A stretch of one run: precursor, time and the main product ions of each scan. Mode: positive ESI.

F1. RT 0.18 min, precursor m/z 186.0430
84.9592; 1.00
86.9590; 0.07
97.9677; 0.07
98.9690; 0.10
102.9698; 0.10
113.9643; 0.07
116.9730; 0.19
120.9506; 0.06
134.9437; 0.07
148.9612; 0.09

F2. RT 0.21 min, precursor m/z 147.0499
68.9831; 0.19
84.0803; 0.23
84.9594; 1.00
86.9914; 0.15
102.9694; 0.12
105.0047; 0.08
118.0366; 0.04
120.9767; 0.04

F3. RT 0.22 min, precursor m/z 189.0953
68.9820; 0.16
84.0810; 0.05
84.9593; 1.00
86.9926; 0.23
88.9893; 0.06
102.9703; 0.07
105.0019; 0.12
117.0400; 0.05

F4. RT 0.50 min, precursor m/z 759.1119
121.0644; 0.40
122.0681; 0.04
138.0906; 0.14
622.0282; 1.00
623.0311; 0.19

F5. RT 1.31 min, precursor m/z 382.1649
84.9601; 0.06
138.0240; 0.06
156.0347; 0.15
174.0421; 0.08
184.0276; 0.92
185.0294; 0.11
202.0379; 1.00
203.0416; 0.08
220.0485; 0.37
283.0959; 0.19

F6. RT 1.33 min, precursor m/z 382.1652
84.9600; 0.06
138.0235; 0.04
156.0348; 0.05
184.0277; 1.00
185.0307; 0.05
202.0384; 0.78
203.0387; 0.05
220.0479; 0.32
283.0957; 0.17
301.1075; 0.08

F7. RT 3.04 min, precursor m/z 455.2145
116.0700; 0.12
195.0767; 0.67
196.0802; 0.08
223.0712; 1.00
224.0748; 0.13
294.1438; 0.09
322.1393; 0.07

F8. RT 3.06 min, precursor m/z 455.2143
116.0704; 0.12
195.0765; 0.82
196.0802; 0.09
223.0712; 1.00
224.0739; 0.14
294.1458; 0.08
322.1386; 0.06

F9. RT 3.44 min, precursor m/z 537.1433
205.0164; 0.76
206.0212; 0.06
223.0274; 1.00
224.0310; 0.09
241.0381; 0.61
242.0396; 0.09
259.0485; 0.10
371.0801; 0.46
372.0832; 0.10
389.0905; 0.09

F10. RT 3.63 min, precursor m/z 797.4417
155.0820; 0.15
189.0870; 0.14
213.1584; 0.11
215.1390; 0.53
272.1597; 0.18
357.1754; 0.09
369.2131; 1.00
370.2162; 0.24
470.2621; 0.16
797.4394; 0.30

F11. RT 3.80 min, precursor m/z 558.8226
86.0963; 0.55
189.1218; 0.11
199.1798; 0.23
212.1392; 0.16
240.1337; 1.00
241.1384; 0.12
247.1109; 0.18
258.1447; 0.69
343.2331; 0.23
371.2269; 0.39

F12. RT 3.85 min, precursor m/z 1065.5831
173.0893; 0.04
637.2877; 0.05
742.3687; 0.10
743.3671; 0.05
839.4149; 1.00
840.4211; 0.42
841.4191; 0.13
1065.5796; 0.45

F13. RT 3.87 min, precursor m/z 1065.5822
163.0577; 0.06
204.0877; 0.05
742.3584; 0.11
743.3594; 0.08
754.4139; 0.07
839.4147; 1.00
840.4190; 0.36
841.4245; 0.10
842.4253; 0.05
1065.5851; 0.44

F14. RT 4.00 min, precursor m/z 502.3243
86.0956; 0.35
120.0796; 0.09
148.0036; 1.00
234.1457; 0.09
240.1332; 0.22
258.1456; 0.16
319.1521; 0.17
342.1304; 0.09
374.1609; 0.08
444.1659; 0.20

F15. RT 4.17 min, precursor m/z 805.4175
70.0646; 0.11
129.1040; 0.08
130.0613; 0.07
173.0878; 0.07
187.1037; 0.10
217.1167; 1.00
218.1236; 0.06
331.2289; 0.09
352.1593; 0.14
373.2133; 0.06

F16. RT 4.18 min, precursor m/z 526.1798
369.1753; 0.05
387.1848; 0.10
405.1960; 0.08
423.2043; 0.06
485.1520; 0.57
486.1560; 0.16
487.1541; 0.06
503.1620; 1.00
504.1658; 0.28
505.1648; 0.08

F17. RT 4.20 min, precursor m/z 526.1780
86.0960; 0.10
129.1031; 0.08
187.1462; 0.08
387.1851; 0.20
405.1969; 0.17
423.2036; 0.09
485.1517; 0.60
486.1561; 0.16
503.1607; 1.00
504.1666; 0.28

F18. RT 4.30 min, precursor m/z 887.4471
86.0946; 0.06
120.0791; 0.16
136.0755; 0.08
189.0883; 0.08
217.1189; 1.00
218.1185; 0.13
277.1205; 0.06
277.1542; 0.07
294.1813; 0.08
551.2858; 0.06

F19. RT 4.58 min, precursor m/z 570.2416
199.1788; 0.08
213.1643; 0.06
227.1735; 0.11
229.1543; 0.11
550.2059; 0.04
552.2273; 0.11
553.2331; 0.06
567.3435; 0.07
568.2201; 0.05
570.2408; 1.00

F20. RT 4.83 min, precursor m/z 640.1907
502.2238; 0.06
503.2213; 0.07
520.2401; 0.13
521.2395; 0.07
526.2589; 0.28
527.2595; 0.07
538.2495; 0.11
544.2638; 0.11
554.2452; 0.07
640.1899; 1.00

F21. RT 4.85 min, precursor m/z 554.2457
484.2498; 0.01
500.2157; 0.02
502.2558; 0.01
518.2269; 0.03
519.2291; 0.01
536.2355; 0.12
537.2404; 0.03
538.2379; 0.01
554.2457; 1.00

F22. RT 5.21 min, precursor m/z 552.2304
395.2256; 0.74
396.2303; 0.25
413.2355; 1.00
414.2401; 0.21
431.2460; 0.34
432.2527; 0.13
493.1924; 0.89
494.1960; 0.28
511.2063; 0.61
512.2037; 0.17

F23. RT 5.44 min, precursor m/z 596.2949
204.0871; 0.01
526.2949; 0.02
534.2237; 0.02
538.2501; 0.01
560.2812; 0.02
578.2830; 0.08
579.2834; 0.01
580.3165; 0.02
594.2778; 0.09
596.2920; 1.00

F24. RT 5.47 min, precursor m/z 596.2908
576.2700; 0.03
577.2701; 0.02
578.2839; 0.09
579.2842; 0.03
594.2759; 0.38
596.2922; 1.00

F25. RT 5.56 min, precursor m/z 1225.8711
355.2634; 0.55
356.2670; 0.14
373.2740; 1.00
374.2772; 0.25
391.2845; 0.07
799.5707; 0.07
817.5818; 0.22
818.5854; 0.12

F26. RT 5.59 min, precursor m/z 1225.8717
355.2647; 0.75
356.2669; 0.13
357.2678; 0.05
373.2742; 1.00
374.2754; 0.27
375.2780; 0.07
431.2843; 0.08
799.5672; 0.07
817.5886; 0.13
818.5850; 0.11

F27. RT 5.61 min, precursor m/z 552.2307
395.2267; 0.76
413.2367; 1.00
414.2421; 0.28
431.2466; 0.32
493.1928; 0.70
494.1969; 0.24
511.2039; 0.96
512.2080; 0.23
529.2141; 0.89
530.2197; 0.21

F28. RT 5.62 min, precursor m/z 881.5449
245.1541; 0.06
339.2702; 0.11
355.2634; 1.00
356.2652; 0.24
357.2780; 0.63
358.2812; 0.13
373.2744; 0.73
374.2769; 0.22
386.2893; 0.08
397.2756; 0.07

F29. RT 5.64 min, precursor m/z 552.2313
395.2265; 0.56
396.2315; 0.25
413.2373; 1.00
431.2455; 0.41
493.1926; 0.86
494.1964; 0.19
511.2039; 0.85
512.2066; 0.27
529.2128; 0.71
530.2197; 0.24

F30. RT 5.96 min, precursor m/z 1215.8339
819.5075; 0.13
820.5101; 0.11
821.5230; 0.99
822.5266; 0.50
823.5372; 1.00
824.5449; 0.46
825.5405; 0.15
826.5392; 0.04

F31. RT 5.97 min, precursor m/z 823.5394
413.2652; 0.16
429.2363; 0.33
435.2513; 0.28
447.2432; 0.21
465.2533; 0.24
624.3675; 0.16
624.8719; 0.27
625.3711; 0.19
821.5244; 1.00
823.5366; 0.59

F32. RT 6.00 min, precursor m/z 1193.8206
413.2665; 1.00
414.2697; 0.26
803.5412; 0.14
804.5456; 0.09

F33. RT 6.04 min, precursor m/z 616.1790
393.9735; 0.07
455.9779; 0.04
475.9829; 0.05
477.9918; 0.11
540.0051; 0.16
557.1625; 0.38
558.0140; 0.07
558.1665; 0.09
614.1782; 0.06
616.1765; 1.00

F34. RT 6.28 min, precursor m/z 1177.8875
339.2688; 0.08
357.2795; 1.00
358.2826; 0.33
359.2856; 0.04
375.2897; 0.24
376.2930; 0.06
767.5823; 0.04
785.5931; 0.20
786.5966; 0.11

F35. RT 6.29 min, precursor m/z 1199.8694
415.2825; 1.00
416.2860; 0.26
417.2889; 0.04
433.2932; 0.13
807.5746; 0.20
808.5787; 0.11

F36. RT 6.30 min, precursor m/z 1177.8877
339.2686; 0.14
357.2792; 1.00
358.2825; 0.54
359.2854; 0.07
375.2895; 0.34
376.2928; 0.09
767.5826; 0.06
785.5931; 0.25
786.5966; 0.14

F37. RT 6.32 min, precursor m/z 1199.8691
413.2665; 0.05
415.2827; 1.00
416.2863; 0.26
417.2896; 0.04
433.2931; 0.13
807.5754; 0.17
808.5788; 0.10

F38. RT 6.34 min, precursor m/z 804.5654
357.2794; 0.30
358.2825; 0.08
413.2666; 0.75
414.2700; 0.19
415.2822; 1.00
416.2855; 0.18
433.2929; 0.13
608.4187; 0.04

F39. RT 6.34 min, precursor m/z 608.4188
357.2791; 1.00
358.2821; 0.29
410.2570; 0.08
413.2376; 0.08
429.2322; 0.25
431.2481; 0.28
432.2530; 0.08
447.2423; 0.29
449.2572; 0.32
467.2667; 0.10

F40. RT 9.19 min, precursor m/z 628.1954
223.0636; 0.53
225.0407; 0.19
266.9978; 0.16
281.0543; 0.20
285.0100; 0.37
299.0596; 0.34
355.0714; 1.00
356.0707; 0.45
357.0677; 0.18
371.1017; 0.19

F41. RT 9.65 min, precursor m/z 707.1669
123.0433; 0.02
223.0631; 0.03
284.8151; 0.02
299.0633; 0.02
300.0605; 0.03
355.0687; 0.04
356.0703; 0.04
357.0630; 0.02
360.0299; 0.02
707.1683; 1.00

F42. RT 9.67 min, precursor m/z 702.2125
149.0429; 0.33
223.0632; 0.67
281.0515; 0.31
285.0083; 0.39
299.0596; 0.60
341.0186; 0.31
355.0714; 1.00
356.0708; 0.64
359.0273; 0.59
371.1010; 0.32

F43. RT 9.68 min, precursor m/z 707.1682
184.8895; 0.03
209.0761; 0.03
223.0637; 0.04
287.0089; 0.03
299.0652; 0.04
301.0590; 0.03
355.0695; 0.03
357.0684; 0.06
373.1011; 0.02
707.1687; 1.00

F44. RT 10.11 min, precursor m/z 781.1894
223.0636; 0.07
281.0471; 0.06
299.0649; 0.04
355.0704; 0.14
356.0670; 0.07
357.0671; 0.12
361.0251; 0.05
372.1038; 0.04
431.0854; 0.05
781.1867; 1.00

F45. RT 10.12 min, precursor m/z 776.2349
223.0629; 0.22
281.0491; 0.17
299.0601; 0.49
341.0157; 0.24
355.0694; 1.00
356.0707; 0.36
357.0682; 0.18
359.0284; 0.34
371.1011; 0.38
429.0905; 0.20

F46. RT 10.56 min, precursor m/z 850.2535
223.0625; 0.20
281.0500; 0.12
285.0098; 0.15
299.0627; 0.26
355.0682; 1.00
356.0710; 0.39
357.0670; 0.16
359.0287; 0.22
371.1011; 0.30
429.0872; 0.19

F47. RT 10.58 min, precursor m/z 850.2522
223.0637; 0.21
281.0483; 0.14
285.0123; 0.22
299.0607; 0.31
355.0692; 1.00
356.0707; 0.29
357.0689; 0.15
359.0269; 0.31
371.1000; 0.38
429.0876; 0.16

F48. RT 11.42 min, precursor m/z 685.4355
685.4354; 1.00

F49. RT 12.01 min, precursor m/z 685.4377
123.0429; 0.09
137.0547; 0.05
158.9628; 0.11
162.9952; 0.06
177.0905; 0.06
209.0746; 0.07
216.9210; 0.05
226.9543; 0.06
255.1203; 0.05
685.4379; 1.00

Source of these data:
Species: Acinonyx jubatus
Instrument: maXis
Time: Pre-transition
Method: C18 positive ESI maXis
Material: feces
Health: healthy
Treatment: diet change to new meat diet
Project: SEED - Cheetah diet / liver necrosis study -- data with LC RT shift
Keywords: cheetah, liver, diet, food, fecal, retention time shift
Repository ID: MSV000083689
